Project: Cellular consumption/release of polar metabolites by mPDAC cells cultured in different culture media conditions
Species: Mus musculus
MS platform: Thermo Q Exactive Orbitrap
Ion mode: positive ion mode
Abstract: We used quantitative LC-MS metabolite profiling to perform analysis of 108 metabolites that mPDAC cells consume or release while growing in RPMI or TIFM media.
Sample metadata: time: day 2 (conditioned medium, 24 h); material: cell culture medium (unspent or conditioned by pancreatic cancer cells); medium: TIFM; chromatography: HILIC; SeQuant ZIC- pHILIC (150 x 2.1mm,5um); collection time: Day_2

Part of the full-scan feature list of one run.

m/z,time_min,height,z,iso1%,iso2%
87.044,10.07,1.4e6,-,-,-
197.095,10.09,4.8e6,-,-,-
190.072,10.09,3.2e6,-,-,-
93.065,10.09,2.0e6,-,-,-
132.073,10.09,2.0e6,-,-,-
134.082,10.09,1.4e6,-,-,-
90.055,10.11,1.5e7,-,-,-
87.044,10.13,3.6e6,1,5,-
227.115,10.15,1.6e6,1,11,-
104.071,10.17,1.0e8,1,4,-
108.084,10.17,7.5e6,-,-,-
86.060,10.17,3.7e6,1,5,-
227.125,10.17,1.1e6,-,-,-
219.098,10.19,1.8e6,-,-,-
78.046,10.21,4.0e6,-,-,-
104.071,10.25,8.2e7,-,-,-
86.060,10.25,2.8e6,-,-,-
228.100,10.27,1.0e6,-,-,-
109.060,10.29,1.6e7,-,-,-
106.050,10.29,9.4e6,-,-,-
76.040,10.31,2.5e7,1,2,-
78.046,10.31,2.2e7,-,-,-
212.096,10.33,4.0e7,1,6,4
194.085,10.33,1.7e6,-,-,-
117.066,10.33,1.6e6,-,-,-
119.073,10.33,1.5e6,-,-,-
81.045,10.33,1.1e6,-,-,-
395.162,10.35,1.1e6,-,-,-
184.085,10.37,2.2e6,-,-,-
125.000,10.37,1.1e6,-,-,-
367.140,10.39,3.4e6,1,14,-
185.071,10.39,2.5e6,-,-,-
150.065,10.39,1.9e6,-,-,-
153.071,10.39,1.1e6,-,-,-
184.074,10.41,7.6e8,1,5,1
118.061,10.41,2.2e7,1,4,-
262.051,10.41,1.7e7,1,5,4
206.056,10.41,2.6e6,-,-,-
152.074,10.43,4.6e6,-,-,-
84.045,10.43,2.1e6,-,-,-
